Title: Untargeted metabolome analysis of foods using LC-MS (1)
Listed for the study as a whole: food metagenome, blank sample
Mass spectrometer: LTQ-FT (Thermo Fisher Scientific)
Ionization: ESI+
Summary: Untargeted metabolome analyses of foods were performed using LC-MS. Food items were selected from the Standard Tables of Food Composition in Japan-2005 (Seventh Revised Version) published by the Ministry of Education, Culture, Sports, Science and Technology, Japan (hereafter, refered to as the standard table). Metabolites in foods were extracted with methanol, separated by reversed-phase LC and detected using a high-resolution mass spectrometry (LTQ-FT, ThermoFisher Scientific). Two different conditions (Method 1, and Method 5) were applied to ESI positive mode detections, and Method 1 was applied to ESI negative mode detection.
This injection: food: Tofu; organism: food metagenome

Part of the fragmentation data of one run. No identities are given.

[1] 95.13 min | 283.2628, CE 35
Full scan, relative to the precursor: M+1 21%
- 100.979,7
- 106.982,4
- 108.933,3
- 122.974,5
- 135.170,6
- 136.989,5
- 139.048,4
- 143.092,8
- 149.076,6
- 150.987,3
- 163.016,3
- 165.154,3
- 170.921,4
- 181.066,3
- 185.001,10
- 190.921,5
- 195.213,3
- 211.200,4
- 225.021,7
- 239.092,5
- 247.255,37
- 265.206,100

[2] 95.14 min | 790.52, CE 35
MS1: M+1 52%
- 367.437,2
- 438.113,2
- 483.220,3
- 492.199,4
- 531.597,6
- 604.661,3
- 605.518,5
- 613.342,8
- 631.516,12
- 648.924,4
- 654.495,53
- 672.384,50
- 713.449,3
- 729.380,10
- 736.771,7
- 743.741,3
- 754.312,65
- 771.393,2
- 772.391,100
- 773.280,9

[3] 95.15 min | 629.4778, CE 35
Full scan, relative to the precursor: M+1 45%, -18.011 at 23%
- 351.301,6
- 367.387,3
- 369.252,2
- 457.498,2
- 501.334,5
- 515.430,12
- 517.613,2
- 519.568,4
- 537.593,6
- 555.475,4
- 573.412,4
- 582.458,2
- 593.466,6
- 597.255,3
- 600.461,2
- 611.450,100
- 612.363,11

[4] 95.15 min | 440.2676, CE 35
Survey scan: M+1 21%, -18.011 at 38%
- 142.888,20
- 147.150,16
- 163.055,31
- 179.075,24
- 214.987,12
- 217.081,8
- 223.188,15
- 265.183,9
- 268.027,15
- 276.768,7
- 281.316,19
- 328.354,18
- 330.186,12
- 339.234,22
- 340.272,24
- 380.055,10
- 382.468,13
- 386.894,20
- 388.814,10
- 391.198,56
- 399.247,11
- 422.078,100

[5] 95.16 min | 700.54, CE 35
- 323.066,15
- 351.409,14
- 357.130,21
- 391.261,15
- 393.283,16
- 405.006,18
- 407.438,51
- 419.107,26
- 445.430,46
- 522.513,16
- 559.565,13
- 575.379,30
- 587.495,22
- 596.352,18
- 601.516,31
- 603.490,68
- 615.575,14
- 631.418,70
- 665.489,16
- 681.892,32
- 683.268,100
- 683.875,43

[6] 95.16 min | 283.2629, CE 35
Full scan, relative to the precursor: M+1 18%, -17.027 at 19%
- 95.016,7
- 100.941,5
- 109.136,4
- 121.028,7
- 124.890,2
- 135.085,12
- 148.977,4
- 163.132,4
- 165.090,3
- 168.942,6
- 171.152,2
- 177.072,4
- 191.190,3
- 199.014,2
- 205.126,2
- 208.983,3
- 212.973,6
- 224.985,11
- 227.122,4
- 239.147,4
- 247.182,50
- 265.292,100

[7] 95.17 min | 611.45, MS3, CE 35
- 242.483,12
- 253.196,13
- 295.374,12
- 319.108,9
- 323.375,23
- 369.395,16
- 385.549,25
- 393.410,18
- 439.344,25
- 457.444,34
- 461.679,11
- 479.594,16
- 497.493,14
- 501.516,23
- 519.589,57
- 537.607,52
- 539.638,13
- 555.230,29
- 555.836,30
- 557.471,14
- 575.625,20
- 593.411,100

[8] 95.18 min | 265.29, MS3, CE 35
- 85.399,4
- 125.343,5
- 137.111,16
- 148.744,4
- 163.305,3
- 165.067,7
- 169.264,6
- 176.940,3
- 197.007,3
- 205.060,5
- 221.276,6
- 247.270,100

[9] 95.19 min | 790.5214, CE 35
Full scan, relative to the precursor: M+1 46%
- 447.224,2
- 531.475,7
- 582.294,3
- 605.657,2
- 613.588,10
- 631.738,6
- 653.709,3
- 654.500,37
- 672.439,28
- 736.228,3
- 754.137,38
- 772.397,100
- 773.370,12

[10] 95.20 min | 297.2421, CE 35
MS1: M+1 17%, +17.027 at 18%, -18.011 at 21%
- 138.980,3
- 196.983,8
- 221.163,3
- 239.279,11
- 261.245,3
- 279.260,100

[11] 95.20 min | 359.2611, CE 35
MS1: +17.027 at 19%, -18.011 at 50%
- 233.189,2
- 247.167,6
- 315.261,2
- 323.330,3
- 341.334,100

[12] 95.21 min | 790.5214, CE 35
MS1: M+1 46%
- 463.364,3
- 531.504,3
- 532.534,3
- 614.740,7
- 632.417,13
- 654.248,5
- 655.482,46
- 673.130,22
- 747.314,3
- 754.585,6
- 755.422,43
- 773.358,100
- 774.581,4

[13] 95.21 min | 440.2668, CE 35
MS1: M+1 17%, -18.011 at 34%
- 137.075,8
- 163.051,9
- 189.061,12
- 229.241,9
- 245.200,8
- 257.160,8
- 295.061,12
- 297.219,8
- 334.034,11
- 336.920,9
- 346.087,9
- 352.850,18
- 387.030,16
- 390.444,16
- 391.480,23
- 394.248,11
- 404.807,13
- 409.467,10
- 421.255,27
- 422.196,100
- 423.172,17
- 425.203,10

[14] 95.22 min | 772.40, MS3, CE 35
- 277.327,10
- 337.212,5
- 351.471,6
- 473.477,3
- 513.008,3
- 613.508,15
- 631.546,100
- 654.631,4
- 673.805,3
- 749.817,15
- 754.329,94

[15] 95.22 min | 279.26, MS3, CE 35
- 95.094,4
- 97.013,16
- 109.139,6
- 123.018,9
- 129.045,3
- 137.088,9
- 149.222,5
- 164.993,5
- 169.266,8
- 175.189,5
- 178.979,4
- 182.997,39
- 187.113,7
- 195.013,3
- 197.111,5
- 203.204,13
- 221.126,100
- 223.357,7
- 233.306,12
- 237.251,31
- 243.157,18
- 261.267,74

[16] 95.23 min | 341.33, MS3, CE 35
- 106.855,4
- 109.189,4
- 120.995,17
- 123.112,4
- 133.083,10
- 135.114,6
- 149.100,16
- 158.999,27
- 163.194,8
- 173.076,14
- 187.121,10
- 199.205,6
- 211.517,15
- 214.794,3
- 219.193,5
- 229.243,4
- 233.068,80
- 235.223,4
- 247.321,23
- 251.390,100
- 299.274,8
- 323.250,50

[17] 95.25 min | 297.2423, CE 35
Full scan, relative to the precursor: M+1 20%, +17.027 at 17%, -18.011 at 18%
- 139.075,6
- 197.108,5
- 221.161,2
- 239.244,13
- 255.198,2
- 261.188,2
- 279.166,100

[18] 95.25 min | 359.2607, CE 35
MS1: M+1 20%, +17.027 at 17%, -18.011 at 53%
- 135.015,2
- 233.151,2
- 247.270,6
- 251.232,34
- 265.285,10
- 315.238,5
- 341.233,100

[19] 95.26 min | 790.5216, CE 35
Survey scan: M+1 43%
- 367.209,3
- 522.301,3
- 531.238,7
- 532.400,5
- 605.536,6
- 614.600,11
- 631.253,4
- 632.444,15
- 654.481,19
- 655.486,48
- 657.266,3
- 672.475,10
- 673.464,21
- 674.083,4
- 730.630,3
- 731.251,4
- 737.358,5
- 754.313,9
- 755.478,41
- 772.550,28
- 773.407,100
- 774.379,5

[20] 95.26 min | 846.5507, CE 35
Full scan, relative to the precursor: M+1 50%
- 378.992,11
- 452.117,14
- 531.219,8
- 545.379,13
- 566.557,12
- 606.479,10
- 646.341,23
- 647.364,61
- 706.593,18
- 714.516,12
- 715.448,23
- 728.335,41
- 729.208,14
- 729.812,15
- 746.710,28
- 747.513,80
- 786.764,14
- 792.683,8
- 811.408,29
- 815.807,12
- 828.496,100
- 829.632,85

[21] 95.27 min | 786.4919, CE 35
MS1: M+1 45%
- 320.398,5
- 348.395,4
- 547.393,7
- 603.414,6
- 610.496,5
- 611.658,10
- 612.636,5
- 628.425,5
- 629.457,7
- 632.368,8
- 646.432,4
- 647.654,9
- 654.517,7
- 669.305,44
- 670.524,53
- 672.431,8
- 728.474,5
- 752.303,79
- 752.980,7
- 769.488,13
- 770.414,100
- 771.471,7

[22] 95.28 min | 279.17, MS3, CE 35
- 95.035,26
- 108.913,7
- 111.077,4
- 119.102,7
- 122.905,7
- 134.933,8
- 160.787,3
- 164.808,5
- 168.963,5
- 173.219,6
- 183.074,52
- 196.552,3
- 197.160,9
- 200.275,4
- 203.146,13
- 219.324,5
- 221.120,100
- 233.291,7
- 237.248,37
- 243.173,15
- 261.254,64
- 262.350,4

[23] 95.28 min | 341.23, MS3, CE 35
- 109.215,5
- 119.021,11
- 120.820,8
- 135.090,9
- 144.895,9
- 149.073,15
- 151.144,7
- 158.984,13
- 163.005,6
- 165.174,5
- 170.966,5
- 172.846,27
- 187.114,4
- 191.218,7
- 215.342,5
- 229.205,5
- 233.247,100
- 243.205,11
- 247.404,24
- 251.296,83
- 312.930,4
- 323.287,35

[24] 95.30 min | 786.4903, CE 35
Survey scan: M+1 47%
- 545.297,4
- 609.604,2
- 627.523,17
- 628.451,3
- 644.452,3
- 645.357,8
- 646.156,2
- 668.500,100
- 686.216,2
- 725.243,4
- 750.591,24
- 768.457,34

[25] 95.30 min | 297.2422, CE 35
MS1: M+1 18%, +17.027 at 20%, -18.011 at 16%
- 138.894,2
- 197.057,7
- 239.159,9
- 251.278,3
- 261.003,3
- 279.127,100

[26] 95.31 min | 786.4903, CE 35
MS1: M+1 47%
- 506.305,2
- 545.306,6
- 546.563,4
- 609.476,3
- 610.427,3
- 627.571,7
- 628.422,8
- 629.565,2
- 645.473,10
- 646.373,9
- 655.467,6
- 668.523,63
- 669.565,100
- 673.397,4
- 686.152,3
- 725.517,6
- 726.471,5
- 750.479,11
- 751.478,22
- 768.441,34
- 769.398,51

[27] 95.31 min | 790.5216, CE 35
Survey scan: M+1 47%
- 407.930,2
- 614.348,14
- 632.442,18
- 633.315,4
- 649.557,4
- 650.309,3
- 654.597,24
- 655.516,45
- 672.489,15
- 673.274,17
- 698.238,5
- 715.042,6
- 729.933,2
- 736.486,3
- 737.498,17
- 741.334,2
- 754.237,4
- 755.481,85
- 772.383,43
- 773.345,100
- 774.280,13

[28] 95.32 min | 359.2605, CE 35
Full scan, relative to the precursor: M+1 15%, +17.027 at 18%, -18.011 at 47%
- 233.245,3
- 251.209,29
- 265.282,9
- 315.344,5
- 323.322,3
- 341.343,100

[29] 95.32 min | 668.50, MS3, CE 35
- 220.069,9
- 238.258,3
- 276.202,2
- 282.258,4
- 311.984,3
- 318.208,36
- 336.303,9
- 351.256,7
- 374.190,53
- 392.357,91
- 430.614,2
- 498.526,3
- 514.343,3
- 527.416,5
- 554.693,7
- 570.564,100
- 588.701,20
- 650.432,15

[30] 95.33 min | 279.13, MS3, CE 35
- 94.984,11
- 96.913,15
- 109.050,6
- 119.076,19
- 121.008,8
- 122.370,7
- 133.103,5
- 135.192,6
- 137.207,10
- 149.052,6
- 150.936,7
- 169.003,4
- 179.095,6
- 182.961,37
- 203.277,17
- 209.300,7
- 219.262,9
- 221.210,100
- 233.552,7
- 237.248,29
- 243.258,25
- 261.187,42
